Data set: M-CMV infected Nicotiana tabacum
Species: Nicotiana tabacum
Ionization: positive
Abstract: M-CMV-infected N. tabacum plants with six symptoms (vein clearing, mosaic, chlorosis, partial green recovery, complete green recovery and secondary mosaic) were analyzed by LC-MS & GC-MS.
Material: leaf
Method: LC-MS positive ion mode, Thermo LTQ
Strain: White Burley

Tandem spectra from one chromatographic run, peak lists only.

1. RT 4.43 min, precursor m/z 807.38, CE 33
490.49 2
492.42 3
522.40 7
613.35 45
645.32 100
652.40 5
684.41 21
775.50 68

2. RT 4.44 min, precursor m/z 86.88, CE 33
57.00 1
58.95 1
86.82 100

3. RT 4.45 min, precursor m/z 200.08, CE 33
181.27 2
182.17 100

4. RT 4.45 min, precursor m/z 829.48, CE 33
797.50 100
798.56 35

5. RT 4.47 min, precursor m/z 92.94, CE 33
60.82 2
65.00 1
75.10 1
92.85 100

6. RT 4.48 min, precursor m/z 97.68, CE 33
54.92 2
68.92 5
69.92 1
97.93 100

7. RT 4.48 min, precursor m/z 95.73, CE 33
94.95 44
95.86 100

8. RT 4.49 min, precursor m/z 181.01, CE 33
131.99 5
133.09 70
134.01 100
134.97 20
149.09 4
161.13 2
162.17 8
163.02 32

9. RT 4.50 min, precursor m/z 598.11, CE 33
211.00 6
229.05 39
241.05 7
247.04 17
258.98 22
265.14 100
276.97 4
295.04 52
312.79 4
355.37 3
391.16 8
426.86 27
561.44 3
564.54 4
578.69 4
579.66 7
580.69 7
585.21 7

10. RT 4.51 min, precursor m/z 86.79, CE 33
68.97 1
86.88 100

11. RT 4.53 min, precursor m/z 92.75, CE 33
61.01 1
75.77 2
92.97 100

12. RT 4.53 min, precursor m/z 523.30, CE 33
192.04 12
193.13 100
194.08 12
296.11 11
324.34 43
325.29 12
328.58 11
329.28 38
342.23 37
343.20 70
344.25 14
429.46 18
430.45 42
431.43 15
476.28 30
477.32 27
504.42 19
505.38 23

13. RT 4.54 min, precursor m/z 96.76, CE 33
68.92 1
96.93 100

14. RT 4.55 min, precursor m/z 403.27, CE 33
190.12 19
208.09 5
216.16 7
233.96 75
235.14 8
312.27 3
313.34 16
314.24 4
339.17 4
356.36 8
357.31 61
358.30 18
359.31 26
360.37 4
384.29 13
385.31 100
386.31 25

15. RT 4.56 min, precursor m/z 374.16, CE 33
235.10 13
253.15 7
339.08 6
357.07 100

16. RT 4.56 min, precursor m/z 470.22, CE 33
453.32 100

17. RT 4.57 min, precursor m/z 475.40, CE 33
344.65 11
345.28 11
346.47 18
347.14 51
386.36 11
395.07 16
422.31 11
428.25 14
429.19 19
430.33 14
431.31 40
438.40 17
442.45 11
444.31 34
456.32 70
457.27 100
458.33 21
465.22 20

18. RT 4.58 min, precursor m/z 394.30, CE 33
191.23 11
209.10 87
377.04 100

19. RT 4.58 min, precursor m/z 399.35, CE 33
170.11 20
198.12 14
214.26 4
228.22 3
242.30 21
256.42 4
272.15 100
273.32 14
281.04 4
293.13 7
299.06 4
309.14 7
325.37 3
339.22 11
366.37 6
380.28 33
381.26 20
382.36 8

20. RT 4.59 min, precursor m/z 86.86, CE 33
68.98 1
86.93 100

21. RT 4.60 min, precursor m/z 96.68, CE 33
95.85 100
96.98 61

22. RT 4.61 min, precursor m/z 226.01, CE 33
209.08 100

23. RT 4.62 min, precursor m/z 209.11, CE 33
133.06 23
134.06 100
135.03 31
136.02 2

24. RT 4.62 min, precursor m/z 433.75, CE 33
198.04 3
204.18 23
205.28 4
232.11 26
234.23 5
272.34 5
275.23 3
276.30 12
277.26 3
290.03 3
293.11 17
306.35 100
307.46 16
397.20 3
401.43 3
414.42 23
415.43 13
416.47 6

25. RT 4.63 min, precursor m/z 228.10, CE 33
210.06 100
210.96 6

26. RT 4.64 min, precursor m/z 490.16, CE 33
473.35 100

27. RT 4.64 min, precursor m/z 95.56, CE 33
94.91 61
95.96 100

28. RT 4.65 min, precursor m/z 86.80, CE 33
68.86 1
86.83 100

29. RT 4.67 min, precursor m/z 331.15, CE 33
122.00 8
257.23 12
260.27 9
262.16 12
270.23 7
283.52 7
284.39 18
285.25 14
288.29 8
294.48 14
295.32 12
296.45 23
298.28 25
299.28 9
302.34 8
312.35 87
313.33 100
314.26 52

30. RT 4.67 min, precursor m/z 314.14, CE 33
132.99 5
133.98 41
135.02 52
191.16 5
192.07 100
193.09 38
194.17 2
282.31 3

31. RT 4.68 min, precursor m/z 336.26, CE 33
144.96 5
170.16 2
201.15 5
202.11 69
203.12 28
204.06 3
214.08 3
291.18 16
292.13 100
293.29 34

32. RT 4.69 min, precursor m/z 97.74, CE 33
54.91 3
68.89 3
97.96 100

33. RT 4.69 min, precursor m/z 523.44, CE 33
193.12 6
203.09 8
259.03 25
287.38 3
331.26 5
342.49 3
343.24 17
344.26 3
345.44 3
361.32 100
362.35 19
373.37 3
476.47 3
487.47 9
493.54 7
504.55 7
505.33 13
506.38 6

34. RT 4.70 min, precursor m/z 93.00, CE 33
60.71 3
92.93 100

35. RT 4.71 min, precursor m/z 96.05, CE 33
94.91 35
95.91 100

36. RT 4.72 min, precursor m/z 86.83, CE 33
85.91 99
86.87 100

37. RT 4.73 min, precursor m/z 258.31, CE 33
240.28 100

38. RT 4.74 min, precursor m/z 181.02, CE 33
131.85 4
132.99 63
134.03 100
134.97 19
149.01 3
162.19 8
163.02 27
164.00 2

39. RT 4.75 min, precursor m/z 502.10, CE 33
269.20 30
287.29 100
304.96 17
433.30 6
449.26 10
455.28 7
457.46 11
458.41 8
459.51 12
465.60 7
466.60 11
469.43 10
481.25 8
482.55 11
483.35 14
484.38 19
485.50 18
492.18 9

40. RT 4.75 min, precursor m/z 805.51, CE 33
325.20 2
487.24 2
490.35 2
611.31 69
642.69 10
643.36 85
773.35 100
774.51 3

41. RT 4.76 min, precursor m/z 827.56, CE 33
541.33 4
795.39 100
796.45 40

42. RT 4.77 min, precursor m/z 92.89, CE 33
60.88 2
92.98 100

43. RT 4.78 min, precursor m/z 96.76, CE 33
95.89 100
96.99 52

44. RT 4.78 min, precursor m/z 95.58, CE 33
94.97 60
96.01 100

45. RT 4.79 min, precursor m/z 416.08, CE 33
118.98 9
145.11 3
159.07 7
173.05 5
201.19 54
203.25 13
218.55 4
219.18 38
363.26 2
380.70 4
381.36 15
397.97 100

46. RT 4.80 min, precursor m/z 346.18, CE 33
155.15 26
172.92 100
195.22 6
213.02 32
257.20 4
275.27 51
293.25 73
310.43 11
311.13 45
328.36 4
329.32 2

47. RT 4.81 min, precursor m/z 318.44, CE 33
256.40 100
257.36 17
300.37 11
301.36 2

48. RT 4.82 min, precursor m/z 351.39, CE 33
235.13 37
236.21 5
253.23 10
281.16 47
282.38 6
315.41 9
333.32 100
334.27 19

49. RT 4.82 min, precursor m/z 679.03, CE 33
235.20 5
315.41 9
333.26 18
351.40 100
515.46 4
516.59 4
563.43 8
643.66 5
661.48 17

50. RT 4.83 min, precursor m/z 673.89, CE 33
413.42 70
457.68 17
492.64 17
501.43 100
510.50 15
511.54 95
512.51 23
524.49 16
527.38 25
627.58 18
630.03 17
638.89 17
640.72 17
641.63 68
642.66 29
654.56 48
655.66 64
656.68 53

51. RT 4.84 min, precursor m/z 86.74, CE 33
85.84 87
86.90 100

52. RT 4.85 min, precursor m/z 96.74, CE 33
68.91 2
96.82 100

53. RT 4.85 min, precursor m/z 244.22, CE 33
226.23 100

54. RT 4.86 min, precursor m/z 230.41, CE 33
176.15 2
194.22 5
211.25 4
212.24 100
213.15 24

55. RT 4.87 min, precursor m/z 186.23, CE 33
56.97 66
70.90 100
84.92 66
98.78 10
109.97 9
112.91 4
138.95 2
151.08 2
154.03 3
166.91 11
168.05 8
169.01 17

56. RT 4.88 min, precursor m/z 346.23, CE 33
108.92 2
155.00 29
172.91 100
213.02 14
257.24 2
275.31 26
293.23 45
310.98 42
328.21 4
329.22 2

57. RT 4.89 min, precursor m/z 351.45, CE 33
167.11 7
171.04 4
183.14 7
195.19 35
202.97 5
230.13 22
235.06 20
253.20 5
263.40 5
265.36 16
277.19 6
281.22 31
282.20 9
315.27 8
321.22 7
332.41 12
333.36 100
334.40 21

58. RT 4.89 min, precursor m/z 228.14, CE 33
94.90 4
97.00 3
109.14 4
129.06 2
135.15 3
147.05 2
151.14 4
158.89 5
175.23 56
193.17 100
195.06 3
209.30 4
210.23 42
211.18 68

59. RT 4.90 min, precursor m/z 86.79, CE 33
69.02 1
86.84 100

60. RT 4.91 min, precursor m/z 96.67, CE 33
68.90 1
96.88 100

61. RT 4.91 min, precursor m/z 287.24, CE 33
101.99 4
106.02 6
145.12 9
159.06 5
173.14 5
185.26 4
187.14 4
189.17 4
199.14 7
213.18 12
227.24 6
229.11 15
231.19 4
244.34 4
259.22 4
268.40 17
269.25 100
270.30 60

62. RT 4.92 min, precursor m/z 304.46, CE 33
90.91 10
212.26 100
213.24 11
285.33 3
286.91 14

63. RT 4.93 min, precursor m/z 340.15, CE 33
242.17 8
248.22 6
255.32 6
258.32 7
277.32 6
281.19 11
285.31 9
293.20 6
295.33 6
302.34 20
303.41 49
304.41 13
307.19 15
320.25 13
321.31 100
322.28 32
323.19 17
325.22 8

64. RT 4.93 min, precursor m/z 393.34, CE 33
361.30 100
362.34 17

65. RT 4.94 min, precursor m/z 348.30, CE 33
155.01 14
172.93 50
195.12 15
213.01 100
277.15 3
295.28 39
313.10 27
330.31 3

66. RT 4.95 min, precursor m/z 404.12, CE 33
369.37 2
387.05 100

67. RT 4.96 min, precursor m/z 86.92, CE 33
68.96 1
86.86 100

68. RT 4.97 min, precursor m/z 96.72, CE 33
95.87 100
96.87 41

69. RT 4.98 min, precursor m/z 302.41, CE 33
87.94 3
102.02 6
105.97 9
258.43 6
284.41 100
285.35 23

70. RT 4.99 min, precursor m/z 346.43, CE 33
284.43 100
285.41 16
311.31 5
327.23 3
328.38 13
329.31 5

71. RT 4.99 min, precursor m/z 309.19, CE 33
273.27 4
290.40 4
291.33 100

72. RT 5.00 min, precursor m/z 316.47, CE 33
105.99 100
106.94 6
245.03 2
256.27 3
261.12 3
280.27 14
281.54 2
297.34 4
298.38 81
299.42 16

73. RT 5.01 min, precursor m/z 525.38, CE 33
203.01 3
259.20 7
331.19 20
345.31 3
363.39 27
364.42 5
373.21 2
387.35 2
403.33 3
413.20 3
415.38 6
427.43 19
428.47 4
455.40 100
456.41 27
506.63 4
507.49 12
508.45 2

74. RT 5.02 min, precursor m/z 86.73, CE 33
68.99 1
86.90 100
